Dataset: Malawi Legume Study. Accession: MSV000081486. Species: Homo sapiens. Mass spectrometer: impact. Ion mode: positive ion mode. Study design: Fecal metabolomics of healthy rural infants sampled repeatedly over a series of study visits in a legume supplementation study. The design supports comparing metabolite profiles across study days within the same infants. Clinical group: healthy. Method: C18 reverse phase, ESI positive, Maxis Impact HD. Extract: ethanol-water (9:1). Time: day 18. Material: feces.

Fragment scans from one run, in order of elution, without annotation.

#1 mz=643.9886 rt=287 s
mz=145.083 int=82 / mz=188.098 int=87 / mz=203.808 int=100 / mz=207.009 int=80 / mz=282.981 int=92 / mz=294.327 int=85 / mz=314.879 int=77 / mz=338.086 int=77 / mz=394.869 int=75 / mz=549.313 int=90

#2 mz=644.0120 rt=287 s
mz=161.133 int=9 / mz=310.051 int=11 / mz=320.375 int=15 / mz=337.112 int=10 / mz=341.122 int=10 / mz=363.425 int=9 / mz=365.981 int=11 / mz=620.002 int=9 / mz=641.998 int=14 / mz=644.008 int=100

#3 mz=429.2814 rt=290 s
mz=147.117 int=8 / mz=316.066 int=8 / mz=347.823 int=8 / mz=348.307 int=8 / mz=387.234 int=11 / mz=397.470 int=8 / mz=411.658 int=11 / mz=413.305 int=11 / mz=427.235 int=9 / mz=429.279 int=100

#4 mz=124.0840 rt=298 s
mz=84.955 int=6 / mz=91.945 int=6 / mz=107.053 int=7 / mz=124.086 int=100

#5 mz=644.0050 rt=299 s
mz=87.048 int=6 / mz=317.970 int=5 / mz=324.149 int=5 / mz=332.176 int=6 / mz=404.202 int=6 / mz=499.092 int=5 / mz=527.270 int=5 / mz=567.242 int=6 / mz=641.298 int=11 / mz=644.009 int=100

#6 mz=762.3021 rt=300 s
mz=184.078 int=21 / mz=255.105 int=10 / mz=271.141 int=13 / mz=297.127 int=10 / mz=299.140 int=100 / mz=300.147 int=12 / mz=475.168 int=50 / mz=583.261 int=13 / mz=584.262 int=11 / mz=760.289 int=11

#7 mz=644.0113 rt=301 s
mz=92.043 int=9 / mz=117.994 int=9 / mz=177.052 int=13 / mz=286.131 int=13 / mz=307.947 int=10 / mz=330.116 int=10 / mz=333.145 int=9 / mz=602.024 int=18 / mz=641.276 int=10 / mz=644.012 int=100

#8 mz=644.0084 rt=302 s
mz=195.015 int=7 / mz=227.013 int=6 / mz=230.243 int=6 / mz=265.974 int=7 / mz=305.996 int=7 / mz=375.102 int=7 / mz=437.191 int=13 / mz=456.416 int=7 / mz=521.993 int=7 / mz=644.011 int=100

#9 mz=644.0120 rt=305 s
mz=188.116 int=8 / mz=221.148 int=11 / mz=429.303 int=7 / mz=437.196 int=10 / mz=492.741 int=8 / mz=536.293 int=6 / mz=585.033 int=6 / mz=589.204 int=7 / mz=641.291 int=9 / mz=644.009 int=100

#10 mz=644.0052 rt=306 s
mz=91.039 int=8 / mz=165.050 int=8 / mz=204.867 int=13 / mz=253.054 int=8 / mz=272.103 int=8 / mz=285.879 int=8 / mz=485.753 int=8 / mz=581.386 int=9 / mz=641.287 int=8 / mz=644.011 int=100

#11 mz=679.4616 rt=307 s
mz=162.117 int=10 / mz=261.219 int=10 / mz=353.260 int=9 / mz=455.653 int=6 / mz=464.282 int=7 / mz=536.544 int=9 / mz=537.489 int=18 / mz=644.152 int=5 / mz=654.942 int=6 / mz=679.458 int=100

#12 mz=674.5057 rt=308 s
mz=102.066 int=36 / mz=117.095 int=31 / mz=179.095 int=31 / mz=233.186 int=49 / mz=313.272 int=32 / mz=537.483 int=44 / mz=622.031 int=33 / mz=628.975 int=33 / mz=632.750 int=43 / mz=674.498 int=100

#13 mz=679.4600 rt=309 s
mz=188.917 int=2 / mz=337.103 int=2 / mz=454.927 int=2 / mz=537.483 int=3 / mz=538.498 int=2 / mz=675.340 int=2 / mz=676.362 int=3 / mz=676.512 int=2 / mz=677.367 int=3 / mz=679.460 int=100

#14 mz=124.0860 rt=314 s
mz=80.056 int=8 / mz=124.086 int=100

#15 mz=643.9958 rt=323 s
mz=128.041 int=100 / mz=186.973 int=82 / mz=211.980 int=95 / mz=232.180 int=79 / mz=317.059 int=87 / mz=399.298 int=79 / mz=441.390 int=97 / mz=466.272 int=82 / mz=476.151 int=95 / mz=602.016 int=85

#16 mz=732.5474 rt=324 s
mz=87.025 int=15 / mz=117.090 int=41 / mz=167.029 int=16 / mz=184.073 int=26 / mz=227.113 int=15 / mz=386.659 int=15 / mz=409.855 int=17 / mz=512.888 int=14 / mz=541.745 int=14 / mz=732.545 int=100

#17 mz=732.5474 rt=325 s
mz=117.091 int=38 / mz=119.087 int=22 / mz=184.070 int=100 / mz=185.080 int=25 / mz=233.174 int=33 / mz=383.976 int=21 / mz=563.386 int=25 / mz=622.011 int=18 / mz=715.509 int=29 / mz=732.541 int=75

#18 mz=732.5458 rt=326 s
mz=125.000 int=25 / mz=175.134 int=25 / mz=184.072 int=45 / mz=209.039 int=22 / mz=233.162 int=18 / mz=540.394 int=21 / mz=591.521 int=18 / mz=609.591 int=17 / mz=693.088 int=23 / mz=732.546 int=100

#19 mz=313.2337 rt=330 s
mz=137.095 int=7 / mz=149.060 int=61 / mz=168.040 int=8 / mz=173.099 int=6 / mz=179.098 int=6 / mz=266.938 int=6 / mz=282.014 int=6 / mz=305.222 int=6 / mz=311.266 int=6 / mz=313.236 int=100

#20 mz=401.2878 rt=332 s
mz=191.139 int=11 / mz=199.024 int=11 / mz=260.072 int=10 / mz=354.303 int=11 / mz=356.996 int=13 / mz=378.009 int=13 / mz=383.337 int=14 / mz=384.318 int=14 / mz=399.303 int=17 / mz=401.286 int=100

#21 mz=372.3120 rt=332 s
mz=85.028 int=100 / mz=161.138 int=25 / mz=168.183 int=27 / mz=177.085 int=21 / mz=216.988 int=22 / mz=264.281 int=25 / mz=311.007 int=37 / mz=359.996 int=39 / mz=368.690 int=22 / mz=370.286 int=53

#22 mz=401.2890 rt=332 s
mz=74.998 int=7 / mz=217.957 int=8 / mz=229.192 int=7 / mz=273.008 int=9 / mz=306.275 int=8 / mz=347.254 int=7 / mz=357.000 int=8 / mz=367.006 int=10 / mz=399.303 int=12 / mz=401.285 int=100

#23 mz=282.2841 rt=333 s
mz=95.086 int=40 / mz=121.103 int=40 / mz=125.060 int=33 / mz=133.063 int=100 / mz=135.120 int=28 / mz=212.208 int=31 / mz=261.032 int=43 / mz=265.144 int=37 / mz=265.252 int=36 / mz=273.187 int=34

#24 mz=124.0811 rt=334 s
mz=81.070 int=100 / mz=83.059 int=59 / mz=113.962 int=87

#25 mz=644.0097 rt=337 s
mz=184.083 int=11 / mz=190.951 int=8 / mz=281.042 int=11 / mz=317.065 int=11 / mz=405.220 int=8 / mz=472.999 int=8 / mz=483.398 int=10 / mz=539.276 int=15 / mz=557.289 int=22 / mz=644.008 int=100

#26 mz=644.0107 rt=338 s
mz=98.983 int=13 / mz=147.077 int=11 / mz=195.956 int=9 / mz=207.167 int=11 / mz=261.121 int=10 / mz=317.064 int=46 / mz=539.266 int=15 / mz=586.258 int=10 / mz=641.012 int=18 / mz=644.007 int=100

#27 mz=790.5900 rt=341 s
mz=115.001 int=28 / mz=117.089 int=48 / mz=167.044 int=38 / mz=168.040 int=100 / mz=175.136 int=42 / mz=184.073 int=42 / mz=233.173 int=27 / mz=341.840 int=22 / mz=602.307 int=21 / mz=790.583 int=39

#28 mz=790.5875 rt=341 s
mz=117.046 int=31 / mz=131.070 int=39 / mz=168.035 int=98 / mz=175.131 int=62 / mz=184.073 int=100 / mz=198.917 int=30 / mz=240.937 int=26 / mz=618.836 int=38 / mz=644.007 int=26 / mz=790.586 int=56

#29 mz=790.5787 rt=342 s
mz=104.106 int=32 / mz=117.093 int=36 / mz=165.091 int=31 / mz=184.069 int=51 / mz=190.970 int=40 / mz=211.977 int=32 / mz=238.120 int=33 / mz=281.071 int=30 / mz=372.774 int=36 / mz=790.583 int=100

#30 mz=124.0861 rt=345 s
mz=107.060 int=2 / mz=124.087 int=100

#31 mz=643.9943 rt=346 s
mz=121.107 int=44 / mz=123.123 int=54 / mz=173.947 int=47 / mz=207.005 int=100 / mz=216.085 int=47 / mz=217.037 int=52 / mz=285.241 int=63 / mz=317.044 int=55 / mz=317.068 int=59 / mz=539.271 int=86

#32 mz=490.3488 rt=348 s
mz=85.027 int=15 / mz=92.051 int=10 / mz=95.084 int=13 / mz=285.080 int=11 / mz=319.208 int=9 / mz=325.269 int=13 / mz=365.149 int=11 / mz=487.331 int=10 / mz=488.281 int=12 / mz=490.348 int=100

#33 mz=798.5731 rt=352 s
mz=104.112 int=6 / mz=326.302 int=8 / mz=326.897 int=6 / mz=538.459 int=10 / mz=538.520 int=100 / mz=539.520 int=40 / mz=540.533 int=6 / mz=762.549 int=6 / mz=795.557 int=11 / mz=796.550 int=10

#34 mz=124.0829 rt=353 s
mz=83.060 int=3 / mz=84.957 int=2 / mz=124.087 int=100

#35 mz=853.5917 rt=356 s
mz=148.974 int=7 / mz=242.113 int=7 / mz=326.127 int=7 / mz=394.030 int=6 / mz=435.099 int=6 / mz=721.560 int=7 / mz=734.466 int=7 / mz=829.267 int=7 / mz=851.447 int=8 / mz=853.594 int=100

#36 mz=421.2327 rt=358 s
mz=85.027 int=7 / mz=132.102 int=5 / mz=146.978 int=16 / mz=211.096 int=6 / mz=221.052 int=10 / mz=321.146 int=8 / mz=337.206 int=7 / mz=375.009 int=7 / mz=419.186 int=40 / mz=421.231 int=100

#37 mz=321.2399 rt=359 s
mz=98.974 int=4 / mz=138.906 int=5 / mz=144.084 int=5 / mz=163.147 int=7 / mz=184.047 int=4 / mz=189.163 int=5 / mz=263.240 int=14 / mz=283.271 int=5 / mz=319.167 int=6 / mz=321.238 int=100

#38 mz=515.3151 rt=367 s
mz=86.094 int=4 / mz=104.107 int=52 / mz=140.069 int=4 / mz=146.982 int=12 / mz=313.273 int=23 / mz=314.273 int=4 / mz=459.247 int=100 / mz=460.252 int=14 / mz=478.327 int=5 / mz=515.318 int=54

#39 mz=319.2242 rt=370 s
mz=93.073 int=6 / mz=107.081 int=6 / mz=120.982 int=7 / mz=123.048 int=6 / mz=150.070 int=8 / mz=172.047 int=7 / mz=177.015 int=6 / mz=215.131 int=6 / mz=285.135 int=13 / mz=319.221 int=100

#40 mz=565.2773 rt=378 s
mz=104.104 int=8 / mz=142.951 int=9 / mz=162.056 int=10 / mz=177.161 int=8 / mz=205.020 int=9 / mz=221.006 int=13 / mz=383.725 int=8 / mz=507.997 int=8 / mz=563.377 int=11 / mz=565.273 int=100

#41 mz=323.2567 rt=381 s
mz=151.150 int=13 / mz=163.155 int=14 / mz=185.151 int=12 / mz=232.992 int=14 / mz=265.252 int=15 / mz=283.259 int=16 / mz=290.149 int=12 / mz=297.862 int=12 / mz=300.286 int=13 / mz=323.254 int=100

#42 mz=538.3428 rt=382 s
mz=97.102 int=14 / mz=123.042 int=44 / mz=149.058 int=12 / mz=163.077 int=23 / mz=253.137 int=12 / mz=345.280 int=100 / mz=346.278 int=30 / mz=485.293 int=15 / mz=535.292 int=14 / mz=536.320 int=12

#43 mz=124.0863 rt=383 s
mz=83.062 int=3 / mz=124.089 int=100

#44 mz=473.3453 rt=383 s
mz=171.067 int=10 / mz=174.879 int=8 / mz=176.147 int=8 / mz=188.920 int=8 / mz=210.075 int=8 / mz=268.111 int=8 / mz=299.261 int=11 / mz=362.232 int=11 / mz=465.319 int=11 / mz=473.344 int=100

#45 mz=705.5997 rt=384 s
mz=125.000 int=6 / mz=184.073 int=100 / mz=185.079 int=7 / mz=563.500 int=3 / mz=566.550 int=19 / mz=567.552 int=4 / mz=568.574 int=2 / mz=644.012 int=6 / mz=703.570 int=5 / mz=705.590 int=19

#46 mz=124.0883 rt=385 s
mz=83.062 int=1 / mz=115.963 int=1 / mz=122.096 int=2 / mz=124.087 int=100

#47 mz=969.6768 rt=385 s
mz=162.944 int=9 / mz=256.936 int=10 / mz=271.053 int=8 / mz=539.239 int=12 / mz=607.796 int=8 / mz=767.143 int=8 / mz=826.928 int=8 / mz=897.655 int=11 / mz=967.070 int=9 / mz=969.680 int=100

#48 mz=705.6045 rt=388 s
mz=86.094 int=4 / mz=124.998 int=3 / mz=184.074 int=100 / mz=185.078 int=11 / mz=563.495 int=5 / mz=566.565 int=8 / mz=643.997 int=3 / mz=703.528 int=3 / mz=703.588 int=4 / mz=705.599 int=21

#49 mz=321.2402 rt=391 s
mz=145.084 int=7 / mz=158.958 int=3 / mz=222.024 int=4 / mz=238.178 int=5 / mz=253.096 int=4 / mz=261.105 int=3 / mz=266.000 int=3 / mz=321.239 int=100

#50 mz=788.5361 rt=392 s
mz=87.043 int=17 / mz=125.000 int=16 / mz=168.082 int=11 / mz=184.072 int=100 / mz=524.506 int=29 / mz=525.505 int=13 / mz=532.363 int=11 / mz=747.500 int=19 / mz=785.591 int=24 / mz=786.587 int=12

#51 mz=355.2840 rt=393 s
mz=95.005 int=63 / mz=95.083 int=76 / mz=117.069 int=66 / mz=124.991 int=51 / mz=184.071 int=100 / mz=188.092 int=76 / mz=331.304 int=90 / mz=344.157 int=93 / mz=353.090 int=66 / mz=353.285 int=56

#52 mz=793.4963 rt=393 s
mz=184.075 int=17 / mz=283.121 int=7 / mz=326.315 int=9 / mz=520.513 int=25 / mz=537.492 int=10 / mz=538.518 int=100 / mz=539.531 int=21 / mz=747.485 int=10 / mz=789.528 int=13 / mz=793.489 int=78

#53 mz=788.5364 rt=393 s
mz=87.045 int=11 / mz=125.007 int=8 / mz=166.054 int=8 / mz=184.074 int=100 / mz=524.469 int=9 / mz=524.506 int=26 / mz=525.526 int=13 / mz=784.581 int=18 / mz=786.596 int=16 / mz=788.536 int=38

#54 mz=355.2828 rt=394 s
mz=83.083 int=8 / mz=93.038 int=10 / mz=123.126 int=9 / mz=184.074 int=16 / mz=201.929 int=7 / mz=285.023 int=9 / mz=309.028 int=8 / mz=330.023 int=7 / mz=331.302 int=15 / mz=355.281 int=100

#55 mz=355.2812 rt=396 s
mz=80.949 int=3 / mz=83.051 int=3 / mz=109.099 int=4 / mz=121.107 int=4 / mz=135.120 int=4 / mz=184.070 int=4 / mz=248.087 int=3 / mz=319.876 int=3 / mz=331.304 int=8 / mz=355.282 int=100

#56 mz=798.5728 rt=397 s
mz=266.282 int=6 / mz=308.297 int=8 / mz=326.304 int=8 / mz=520.515 int=14 / mz=538.459 int=7 / mz=538.517 int=100 / mz=539.522 int=47 / mz=540.522 int=15 / mz=795.541 int=21 / mz=796.532 int=6

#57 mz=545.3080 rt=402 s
mz=184.075 int=9 / mz=199.022 int=28 / mz=216.077 int=5 / mz=305.938 int=5 / mz=313.170 int=5 / mz=341.305 int=6 / mz=411.196 int=8 / mz=461.268 int=6 / mz=512.021 int=5 / mz=545.311 int=100

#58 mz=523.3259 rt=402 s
mz=123.040 int=10 / mz=125.001 int=11 / mz=133.086 int=8 / mz=137.062 int=10 / mz=184.073 int=100 / mz=327.202 int=8 / mz=347.293 int=16 / mz=348.293 int=9 / mz=371.296 int=12 / mz=487.310 int=8

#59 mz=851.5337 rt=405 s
mz=333.127 int=5 / mz=366.770 int=4 / mz=377.273 int=9 / mz=378.272 int=9 / mz=437.243 int=4 / mz=497.277 int=6 / mz=805.525 int=11 / mz=807.543 int=5 / mz=847.624 int=5 / mz=851.534 int=100

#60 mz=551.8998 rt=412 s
mz=117.095 int=41 / mz=159.035 int=39 / mz=175.137 int=83 / mz=187.124 int=34 / mz=195.004 int=31 / mz=215.148 int=100 / mz=244.168 int=67 / mz=334.929 int=35 / mz=368.387 int=32 / mz=535.316 int=30

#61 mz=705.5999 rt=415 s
mz=125.000 int=5 / mz=184.073 int=100 / mz=185.077 int=6 / mz=340.328 int=3 / mz=564.507 int=3 / mz=566.555 int=13 / mz=567.552 int=5 / mz=703.576 int=7 / mz=705.591 int=21

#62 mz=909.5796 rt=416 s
mz=87.042 int=9 / mz=146.983 int=5 / mz=197.085 int=6 / mz=465.233 int=6 / mz=862.258 int=5 / mz=863.568 int=10 / mz=864.583 int=6 / mz=865.598 int=9 / mz=907.535 int=8 / mz=909.576 int=100

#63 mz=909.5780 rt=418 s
mz=104.115 int=7 / mz=168.076 int=8 / mz=317.067 int=10 / mz=546.366 int=7 / mz=622.845 int=7 / mz=863.559 int=11 / mz=905.622 int=12 / mz=906.630 int=9 / mz=907.613 int=7 / mz=909.577 int=100

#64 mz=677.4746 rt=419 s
mz=376.260 int=15 / mz=536.544 int=83 / mz=537.492 int=100 / mz=537.543 int=31 / mz=538.512 int=55 / mz=539.482 int=16 / mz=539.528 int=16 / mz=546.364 int=19 / mz=675.524 int=14 / mz=677.481 int=84

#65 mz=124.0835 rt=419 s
mz=83.059 int=6 / mz=105.044 int=1 / mz=115.966 int=2 / mz=124.087 int=100

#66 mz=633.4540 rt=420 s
mz=133.086 int=7 / mz=196.061 int=7 / mz=207.974 int=8 / mz=220.137 int=7 / mz=371.713 int=13 / mz=524.363 int=8 / mz=543.334 int=7 / mz=546.368 int=12 / mz=631.355 int=7 / mz=633.455 int=100

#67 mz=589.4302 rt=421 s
mz=122.104 int=8 / mz=124.999 int=7 / mz=151.080 int=7 / mz=184.080 int=7 / mz=222.093 int=7 / mz=343.163 int=7 / mz=372.289 int=7 / mz=378.350 int=10 / mz=434.770 int=9 / mz=589.428 int=100

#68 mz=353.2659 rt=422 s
mz=95.091 int=8 / mz=124.999 int=9 / mz=125.056 int=8 / mz=131.089 int=7 / mz=135.959 int=7 / mz=184.074 int=29 / mz=234.196 int=9 / mz=331.306 int=11 / mz=338.337 int=10 / mz=353.269 int=100

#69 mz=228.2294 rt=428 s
mz=90.974 int=12 / mz=102.036 int=7 / mz=145.080 int=7 / mz=148.087 int=10 / mz=154.159 int=8 / mz=158.963 int=16 / mz=160.969 int=7 / mz=169.032 int=10 / mz=209.149 int=7 / mz=228.232 int=100

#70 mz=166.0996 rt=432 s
mz=81.039 int=7 / mz=95.089 int=8 / mz=102.970 int=9 / mz=107.062 int=7 / mz=123.076 int=8 / mz=124.087 int=67 / mz=125.087 int=7 / mz=142.059 int=7 / mz=150.063 int=7 / mz=166.098 int=100

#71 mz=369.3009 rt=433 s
mz=139.070 int=6 / mz=145.927 int=8 / mz=181.081 int=8 / mz=199.143 int=5 / mz=253.105 int=6 / mz=325.209 int=13 / mz=356.290 int=11 / mz=358.874 int=9 / mz=367.164 int=8 / mz=369.295 int=100

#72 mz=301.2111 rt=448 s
mz=89.061 int=6 / mz=163.126 int=7 / mz=217.120 int=6 / mz=240.241 int=10 / mz=258.251 int=29 / mz=259.244 int=6 / mz=264.726 int=7 / mz=276.261 int=9 / mz=283.144 int=7 / mz=301.213 int=100

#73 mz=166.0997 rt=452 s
mz=80.947 int=6 / mz=84.048 int=9 / mz=84.948 int=6 / mz=123.092 int=5 / mz=124.086 int=100 / mz=125.071 int=5 / mz=125.985 int=5 / mz=126.065 int=5 / mz=137.111 int=6 / mz=166.097 int=76

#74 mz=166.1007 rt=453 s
mz=83.058 int=4 / mz=84.960 int=6 / mz=107.059 int=5 / mz=111.053 int=5 / mz=124.038 int=4 / mz=124.060 int=7 / mz=124.087 int=71 / mz=148.080 int=11 / mz=150.062 int=5 / mz=166.097 int=100

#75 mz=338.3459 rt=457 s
mz=95.087 int=77 / mz=100.110 int=77 / mz=111.082 int=63 / mz=189.003 int=77 / mz=239.844 int=71 / mz=240.234 int=91 / mz=253.162 int=66 / mz=296.051 int=69 / mz=325.110 int=100 / mz=336.219 int=74

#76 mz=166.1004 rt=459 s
mz=83.059 int=7 / mz=107.060 int=3 / mz=123.963 int=8 / mz=124.087 int=65 / mz=125.083 int=12 / mz=147.076 int=3 / mz=148.084 int=8 / mz=150.994 int=5 / mz=151.097 int=3 / mz=166.099 int=100

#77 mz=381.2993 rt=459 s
mz=109.099 int=6 / mz=162.088 int=6 / mz=171.144 int=6 / mz=184.889 int=5 / mz=239.241 int=4 / mz=320.158 int=5 / mz=338.337 int=4 / mz=341.182 int=6 / mz=379.175 int=11 / mz=381.297 int=100

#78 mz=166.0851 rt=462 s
mz=80.946 int=7 / mz=107.059 int=8 / mz=120.082 int=4 / mz=124.055 int=7 / mz=124.087 int=100 / mz=137.948 int=7 / mz=147.090 int=5 / mz=148.083 int=4

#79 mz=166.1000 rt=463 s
mz=81.938 int=6 / mz=83.057 int=5 / mz=108.039 int=4 / mz=112.039 int=11 / mz=123.049 int=5 / mz=124.086 int=100 / mz=125.090 int=6 / mz=148.093 int=5 / mz=149.072 int=4 / mz=166.096 int=90

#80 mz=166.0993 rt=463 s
mz=83.059 int=5 / mz=124.086 int=100 / mz=125.047 int=5 / mz=125.068 int=4 / mz=125.092 int=6 / mz=148.073 int=6 / mz=148.088 int=8 / mz=148.107 int=6 / mz=166.098 int=82

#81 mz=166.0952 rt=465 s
mz=84.042 int=6 / mz=107.060 int=7 / mz=124.013 int=4 / mz=124.087 int=77 / mz=125.065 int=7 / mz=125.087 int=15 / mz=126.065 int=4 / mz=141.062 int=4 / mz=148.087 int=4 / mz=166.098 int=100

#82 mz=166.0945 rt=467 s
mz=81.033 int=6 / mz=82.029 int=3 / mz=84.046 int=13 / mz=115.966 int=5 / mz=124.087 int=89 / mz=125.093 int=13 / mz=131.052 int=3 / mz=138.093 int=3 / mz=148.090 int=16 / mz=166.097 int=100

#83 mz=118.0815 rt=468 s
mz=76.932 int=100

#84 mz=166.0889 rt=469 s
mz=81.048 int=5 / mz=95.084 int=4 / mz=120.976 int=5 / mz=124.087 int=100 / mz=125.099 int=7 / mz=126.064 int=4 / mz=147.097 int=4 / mz=149.071 int=5 / mz=150.052 int=5

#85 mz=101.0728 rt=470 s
mz=98.006 int=9 / mz=101.071 int=100

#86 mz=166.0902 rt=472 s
mz=84.045 int=7 / mz=107.059 int=8 / mz=123.090 int=3 / mz=124.087 int=100 / mz=125.059 int=5 / mz=125.087 int=12 / mz=126.055 int=5 / mz=126.079 int=6 / mz=148.086 int=7 / mz=149.068 int=7

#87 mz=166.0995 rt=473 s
mz=82.064 int=4 / mz=84.043 int=8 / mz=85.038 int=5 / mz=107.059 int=4 / mz=120.080 int=4 / mz=124.086 int=94 / mz=125.072 int=9 / mz=125.090 int=11 / mz=148.089 int=13 / mz=166.097 int=100

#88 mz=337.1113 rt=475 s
mz=109.103 int=60 / mz=125.129 int=60 / mz=172.048 int=50 / mz=174.059 int=57 / mz=191.073 int=57 / mz=221.226 int=81 / mz=242.841 int=52 / mz=249.147 int=64 / mz=320.915 int=67 / mz=335.222 int=100

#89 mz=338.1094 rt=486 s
mz=81.036 int=9 / mz=151.105 int=15 / mz=169.037 int=12 / mz=184.887 int=11 / mz=256.265 int=22 / mz=281.750 int=13 / mz=289.836 int=10 / mz=298.310 int=54 / mz=336.214 int=16 / mz=338.107 int=100

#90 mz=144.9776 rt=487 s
mz=85.040 int=9 / mz=104.046 int=10 / mz=119.973 int=5 / mz=121.967 int=100 / mz=122.971 int=5 / mz=131.963 int=6

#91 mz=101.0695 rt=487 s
mz=83.086 int=23 / mz=101.071 int=100

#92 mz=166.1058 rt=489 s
mz=81.043 int=12 / mz=83.065 int=5 / mz=85.036 int=7 / mz=107.050 int=4 / mz=111.066 int=4 / mz=124.087 int=100 / mz=125.085 int=15 / mz=148.091 int=10 / mz=149.071 int=4

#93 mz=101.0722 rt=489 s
mz=83.086 int=23 / mz=101.071 int=100

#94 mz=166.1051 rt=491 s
mz=96.083 int=4 / mz=120.074 int=3 / mz=121.077 int=3 / mz=123.092 int=4 / mz=124.087 int=100 / mz=125.052 int=3 / mz=125.081 int=12 / mz=148.087 int=14 / mz=149.080 int=4

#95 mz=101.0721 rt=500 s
mz=83.047 int=4 / mz=83.086 int=16 / mz=101.071 int=100

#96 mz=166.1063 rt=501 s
mz=83.059 int=15 / mz=107.060 int=5 / mz=122.067 int=5 / mz=123.091 int=4 / mz=124.087 int=100 / mz=125.081 int=9 / mz=126.081 int=13 / mz=148.087 int=21 / mz=149.074 int=15

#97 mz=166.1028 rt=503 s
mz=107.061 int=7 / mz=122.060 int=3 / mz=124.088 int=47 / mz=125.071 int=4 / mz=125.088 int=8 / mz=138.042 int=3 / mz=142.977 int=2 / mz=148.081 int=2 / mz=150.068 int=3 / mz=166.099 int=100

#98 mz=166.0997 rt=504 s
mz=81.042 int=3 / mz=107.063 int=4 / mz=122.083 int=2 / mz=124.087 int=75 / mz=125.067 int=4 / mz=125.091 int=2 / mz=148.088 int=5 / mz=151.015 int=2 / mz=164.115 int=2 / mz=166.099 int=100

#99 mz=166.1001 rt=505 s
mz=81.046 int=4 / mz=84.043 int=8 / mz=107.063 int=4 / mz=124.088 int=97 / mz=125.071 int=7 / mz=125.090 int=4 / mz=126.090 int=3 / mz=138.107 int=5 / mz=166.100 int=100

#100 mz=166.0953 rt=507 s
mz=84.044 int=2 / mz=107.058 int=2 / mz=108.041 int=2 / mz=109.078 int=2 / mz=124.087 int=68 / mz=125.075 int=11 / mz=148.087 int=7 / mz=149.078 int=3 / mz=154.064 int=3 / mz=166.099 int=100
